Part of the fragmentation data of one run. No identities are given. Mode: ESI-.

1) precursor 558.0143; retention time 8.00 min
strong (>30%): 78.9614 176.9379 255.0008 346.0383 346.0566 384.9879 402.9818 402.9958 424.9650
medium (5-30%): 96.9702 111.0148 158.9230 171.9844 210.9931 269.9419 272.9422 290.9611 312.9547 313.9373 323.0221 345.9442 346.0697 381.9831 407.9984 408.0069 424.9447 426.0316 504.9396

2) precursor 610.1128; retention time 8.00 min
strong (>30%): 253.0457 271.0558 272.0862 306.0775 338.0423
medium (5-30%): 105.9962 128.0342 143.0458 160.0108 181.0681 196.0239 197.0502 209.0606 210.0899 225.0456 243.0434 254.0525 254.0637 254.0794 259.0398 273.0838 286.0446 287.0365 287.0484 288.0610 303.0344 304.0332 304.0577 304.0920 305.0385 320.0339 323.0348 337.0045 350.0859 424.9737 592.1059

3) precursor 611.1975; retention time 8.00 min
strong (>30%): 253.0546 271.0535 306.0750 611.1995
medium (5-30%): 105.9947 143.0441 197.0561 225.0477 254.0458 254.0749 255.0838 272.0561 272.0909 273.0791 286.9508 288.0658 304.0479 305.0312 305.0410 306.0382 307.0764 319.0443 337.0174 338.0139 338.0423 339.0402 376.1233 391.1051 491.1330 491.1642 491.1829 496.1687 592.1093
weak (<5%): 338.9962 339.0635 350.0990

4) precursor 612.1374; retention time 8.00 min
strong (>30%): 253.0524 306.0726 340.0396
medium (5-30%): 78.9602 128.0310 143.0425 179.0431 181.0605 191.0394 197.0561 209.0545 225.0477 231.0441 241.0475 254.0413 271.0512 271.0720 272.0538 272.0839 273.0861 273.1047 305.0287 307.0345 307.0764 308.0645 338.0474 339.0066 339.0350 340.0578 426.0084 431.1339 444.9467 483.0886 491.1330 491.1517 514.9378

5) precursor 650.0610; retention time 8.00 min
strong (>30%): 323.0221 326.0166 650.0662
medium (5-30%): 78.9552 96.9675 111.0222 134.0415 175.0235 272.0793 272.9538 306.0775 308.0226 319.0217 326.0318 337.0329 346.0435 360.9908 384.9824 394.0869 402.9958 405.9942 407.9956 492.1549 516.5461 570.1001 612.0822 612.1065 643.0277 643.0740

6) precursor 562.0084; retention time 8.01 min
strong (>30%): 96.9633 176.9360 240.8948 241.0671 241.2788 243.2778 244.0938 244.1158 257.0400 300.8710 305.0238 306.0849 384.9824 385.0100 402.9958 425.9794 426.0201 426.0345 464.0849 464.1061 518.0162 525.9036

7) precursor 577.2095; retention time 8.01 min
strong (>30%): 323.0247 384.9769 402.9846
medium (5-30%): 78.9552 96.9730 111.0222 154.9974 158.9301 176.9397 192.9923 208.9793 244.9288 254.9895 272.9445 305.0115 305.0336 352.9548 385.9866 403.9809 533.0069 534.0261

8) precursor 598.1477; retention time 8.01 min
strong (>30%): 323.0247 402.9930 579.0255
medium (5-30%): 158.9248 254.9940 305.0164 384.9741
weak (<5%): 111.0177 404.0007

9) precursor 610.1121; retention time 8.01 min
strong (>30%): 253.0501 271.0512 272.0886 306.0726 338.0397 610.1196
medium (5-30%): 160.0108 181.0624 196.0259 197.0541 209.0585 210.0878 210.0980 225.0582 254.0861 259.0262 285.0118 290.9731 303.0246 303.0466 304.0626 305.0361 312.9422 336.9968 337.0200 338.0604 402.9818 402.9930 424.9766 433.0880 548.0997 579.0154 592.0922 601.0084
weak (<5%): 128.0294 128.0358

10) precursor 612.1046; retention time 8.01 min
strong (>30%): 197.0502 225.0498 253.0412 271.0558 272.0793 304.0626 305.0361 306.0578 306.0677 307.0764 322.0380 338.0423 340.0474 492.1549 610.1127 612.0961
medium (5-30%): 128.0326 158.9230 254.0861 259.0150 273.0559 305.0655 307.0887 320.9898 337.0045 337.0200 350.0885 402.9874 417.0107 424.9650 425.9939 426.0258 492.1768 513.9689

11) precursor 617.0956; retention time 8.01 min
strong (>30%): 176.9266 271.0627 403.0015 440.9396 440.9721 617.0878
medium (5-30%): 96.9716 158.9248 197.0541 272.0909 279.0488 290.9707 305.0140 308.0670 323.0146 328.9102 384.9714 390.9050 393.9865 400.9618 520.0425 573.1875 599.0843 610.0814

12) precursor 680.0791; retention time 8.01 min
strong (>30%): 680.0758
medium (5-30%): 59.0104 96.9702 176.9323 290.9707 323.0272 338.0216 356.0369 384.9741 389.0403 402.9902 403.9753 403.9950 424.9737 435.9907 469.9180 504.9333 504.9870 555.9934 557.0210 582.9543 617.0948 618.0935 643.8689 643.9117 662.0184 662.0582 662.1161 662.2607

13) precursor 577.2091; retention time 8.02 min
strong (>30%): 78.9589 96.9703 176.9342 254.9896 352.9602 402.9959
medium (5-30%): 111.0192 126.0561 158.9249 192.9904 199.1049 208.9855 253.1150 272.9492 305.0214 323.0247 324.0306 384.9853 384.9963 387.1166 400.9816 401.0238 533.0298

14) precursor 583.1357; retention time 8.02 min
strong (>30%): 323.0298 402.9959 579.0223
medium (5-30%): 158.9249 254.9896 305.0214 384.9853

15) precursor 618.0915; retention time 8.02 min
strong (>30%): 158.9284 176.9342 306.0751 393.9921 402.9931 441.9494 611.1163 618.1006
medium (5-30%): 111.0118 254.0727 272.0933 279.0371 338.0346 339.0351 345.0015 377.9951 384.9853 403.0157 424.9622 440.9427 440.9692 441.9642 491.1487 579.0256 600.0685 600.0995 612.0927

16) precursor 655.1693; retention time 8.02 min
strong (>30%): 306.0727 348.0697 350.0860 655.1600
medium (5-30%): 197.0581 241.0803 254.0795 272.0840 288.0659 316.1021 338.0398 382.0601 458.7697

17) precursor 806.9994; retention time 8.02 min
strong (>30%): 402.9959
weak (<5%): 482.9559

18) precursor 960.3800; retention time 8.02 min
strong (>30%): 960.3791
medium (5-30%): 402.9988 826.2589 942.3325
weak (<5%): 179.0450 862.0814 942.3497 942.3972 943.3853 957.3203 957.3638

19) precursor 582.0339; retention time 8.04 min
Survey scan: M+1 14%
strong (>30%): 324.0281 403.9980 404.9984 406.0028 582.0320
medium (5-30%): 78.9602 96.9689 111.0192 158.9249 254.9896 255.9958 256.9973 258.0006 306.0210 323.0323 325.0305 326.0370 385.9922 386.9922 387.9907 402.9988
weak (<5%): 160.9275 305.0165 307.0198 308.0276 384.9797

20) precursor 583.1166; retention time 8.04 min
strong (>30%): 323.0247 325.0280 327.0374 387.1139 404.9927 406.0000 407.0086
medium (5-30%): 78.9577 80.9655 96.9675 98.9758 110.0236 111.0177 112.0193 113.0314 158.9266 160.9275 176.9342 254.9964 255.9936 256.9927 257.9939 258.9992 290.9564 305.0190 307.0174 324.0256 326.0421 328.0521 385.9784 386.9701 386.9867 388.1264 388.9933 402.9875 403.9895

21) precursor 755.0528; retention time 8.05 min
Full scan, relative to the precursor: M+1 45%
strong (>30%): 402.9931 579.0291 755.0477
medium (5-30%): 323.0323 431.0173 499.0745
weak (<5%): 254.9896 272.9980 499.0494 580.0201

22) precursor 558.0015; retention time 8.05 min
strong (>30%): 110.0265 176.9323
medium (5-30%): 111.0089 128.0342 158.9266 172.0582 254.9941 269.9535 328.0470 346.0541 381.9860
weak (<5%): 78.9589 86.0263 284.0022 352.9760

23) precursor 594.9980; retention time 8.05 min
strong (>30%): 176.9360 254.9896 352.9707
medium (5-30%): 96.9703 158.9231 418.9902 576.9954
weak (<5%): 78.9577 321.0126 400.9676 400.9929 401.1308 402.9734 533.0233

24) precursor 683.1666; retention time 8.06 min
strong (>30%): 378.0962 683.1611
medium (5-30%): 306.0776 326.0953 344.1095 376.0825 410.0674
weak (<5%): 128.0374 176.9304 261.1383 272.0909 288.0659 338.0449 338.0604 360.0785 360.0945 435.1169 554.1165 605.2772 665.1532 681.0180

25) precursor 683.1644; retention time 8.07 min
strong (>30%): 378.0956 683.1710
medium (5-30%): 306.0795 323.0242 326.1024 344.1141 376.0846 410.0609 636.0372 636.0655
weak (<5%): 128.0372 254.0701 257.0824 261.1356 272.0835 286.0442 294.0005 304.0572 312.0128 338.0521 358.0676 358.0782 360.0858 379.0962 384.9901 401.1329 402.0086 402.9896 415.0927 433.0932 433.1166 435.1103 467.0980 554.1155 605.2797 665.1340

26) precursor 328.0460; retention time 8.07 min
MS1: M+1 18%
strong (>30%): 110.0278 111.0102 266.0403
medium (5-30%): 42.9999 67.0206 78.9613 83.0151 96.9687 128.0324 128.0467 154.9954 155.0077 172.0450 178.0514 222.0536 240.0512 328.0439
weak (<5%): 96.9770 128.0197 134.0543 134.0803 138.9794 145.0931 146.0425 152.0687 154.0261 178.0646 212.9608 222.0285 224.0283 238.0438 267.0382 310.0229 310.0427

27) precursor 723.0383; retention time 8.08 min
strong (>30%): 625.0604 723.0375
medium (5-30%): 305.0160 348.0770 384.9818 396.1168 572.1375 573.1463 626.0480 629.0752 653.1356 653.1643
weak (<5%): 111.0176 113.0223 192.9881 272.0789 295.0664 296.0689 306.0721 314.0987 346.0561 396.1000 397.1046 398.9997 416.9958 478.9613 513.0320 572.1745 611.0005 611.0214 629.0470 643.0446 652.0910 653.1069 705.0153 705.0414

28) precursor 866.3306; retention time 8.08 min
strong (>30%): 848.3430 857.3501 857.8275
medium (5-30%): 348.0691 396.1000 475.8635 502.1232 572.1039 572.1274 572.1644 573.1328 573.1631 625.0534 653.1069 653.1176 723.0224 723.0450 724.0013 775.3159 848.3021 848.7933 848.8383 848.8669 854.6204 857.4036 857.8851 858.3296 858.3543

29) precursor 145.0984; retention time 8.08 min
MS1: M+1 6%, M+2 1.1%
strong (>30%): 78.9651

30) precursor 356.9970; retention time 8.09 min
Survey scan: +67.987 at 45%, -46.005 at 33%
strong (>30%): 96.9674
medium (5-30%): 78.9613 168.9882 199.0056 218.8887 241.0189 259.0215 320.8309 320.8510
weak (<5%): 128.0372 134.0300 138.9828 221.0686 236.8963 258.8835

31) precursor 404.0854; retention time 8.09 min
strong (>30%): 78.9588 158.9246
medium (5-30%): 96.9674 111.0206 112.0222 155.0462 272.9581 273.9550 306.0132 324.0327 385.9779

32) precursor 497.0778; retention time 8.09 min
strong (>30%): 78.9601 158.9300
medium (5-30%): 74.0241 96.9688 111.0206 112.0118 112.0222 114.0539 128.0309 143.0490 146.0306 148.0001 148.0155 159.9324 160.9326 168.0233 171.0751 173.0473 175.0103 176.9358 179.0485 192.0309 193.9928 197.0598 210.0835 211.0031 212.0228 272.0906 272.9488 304.0524 306.0132 324.0277 385.9862 398.8091 403.9805 403.9974

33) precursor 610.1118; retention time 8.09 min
strong (>30%): 176.9339 253.0476 254.9893 271.0509 352.9623 610.1050
medium (5-30%): 78.9576 96.9688 111.0220 128.0341 143.0490 158.9176 160.0070 184.9876 197.0520 236.9763 254.0769 254.9691 272.0906 287.0052 287.0338 303.0267 303.0438 304.0549 304.9965 305.0161 305.0357 306.0501 306.0723 319.0113 323.0092 337.0196 338.0497 402.9870 435.1105 592.1053

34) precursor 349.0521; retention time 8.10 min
strong (>30%): 96.9701
medium (5-30%): 78.9613 101.0243
weak (<5%): 128.0341 218.8887

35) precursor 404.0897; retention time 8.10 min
strong (>30%): 78.9588 158.9264
medium (5-30%): 96.9688 111.0220 112.0251 128.0325 272.9535 273.9550 306.0182 324.0226 385.9862
weak (<5%): 155.0427

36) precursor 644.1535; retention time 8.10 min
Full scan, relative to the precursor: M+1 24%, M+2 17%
strong (>30%): 272.0883 306.0723 338.0419 524.1162 606.0649 644.1499
medium (5-30%): 272.9581 282.0421 300.0499 304.0524 305.0971 323.0294 339.0890 362.0110 384.9820 402.9926 482.1033
weak (<5%): 143.0457 305.0014 607.0581

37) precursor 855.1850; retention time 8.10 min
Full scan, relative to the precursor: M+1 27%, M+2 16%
strong (>30%): 691.0091 775.2106
medium (5-30%): 175.0215 305.0161 306.0673 384.9903 524.1033 593.0014 593.0151 599.1731 599.1868 606.0441 606.0753 644.1749 692.0067 776.2203

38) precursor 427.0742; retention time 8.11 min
strong (>30%): 78.9564 135.0455 158.9284 329.0504
medium (5-30%): 73.0302 96.9716 105.9976 107.9903 128.0326 129.0315 134.0496 143.0475 145.0612 153.0669 160.0072 162.0059 169.0597 175.0161 176.9341 177.0164 179.0431 182.0905 197.0542 210.0858 272.0770 272.9515 273.9692 304.0651 306.0554 306.0825 308.0670 328.0495 329.0096 329.0275 347.0507 409.0180

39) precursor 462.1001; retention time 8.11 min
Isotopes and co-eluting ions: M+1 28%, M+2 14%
strong (>30%): 78.9602 462.0983
medium (5-30%): 96.9675 128.0342 135.0422 158.9248 167.0396 272.9515 306.0603 314.9066 329.0377 342.0144 443.9662 444.9438 444.9734
weak (<5%): 105.9947 134.0464 176.9304 179.0468 183.0246 218.8910 236.8966 238.8948 254.0660 272.0956 304.0528 320.8313 329.0530 363.8370 364.0515 364.9448 409.0010 443.9810 444.0876 444.1320

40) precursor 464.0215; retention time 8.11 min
strong (>30%): 78.9589 96.9689 112.0416 143.0492 158.9213 166.9815 209.0017 287.9943 445.9432 462.0953
medium (5-30%): 111.0207 128.0342 130.0518 156.0295 162.0220 165.9880 175.0161 176.9323 177.0332 190.0134 208.0804 209.0159 210.0166 210.0349 254.0033 287.9585 332.9233 346.0410 366.0274 384.9714 384.9907 427.9393 444.9290 445.9580 446.9289 462.1255

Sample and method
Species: Homo sapiens
MS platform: ABI Sciex 6600 TripleTOF
Sample: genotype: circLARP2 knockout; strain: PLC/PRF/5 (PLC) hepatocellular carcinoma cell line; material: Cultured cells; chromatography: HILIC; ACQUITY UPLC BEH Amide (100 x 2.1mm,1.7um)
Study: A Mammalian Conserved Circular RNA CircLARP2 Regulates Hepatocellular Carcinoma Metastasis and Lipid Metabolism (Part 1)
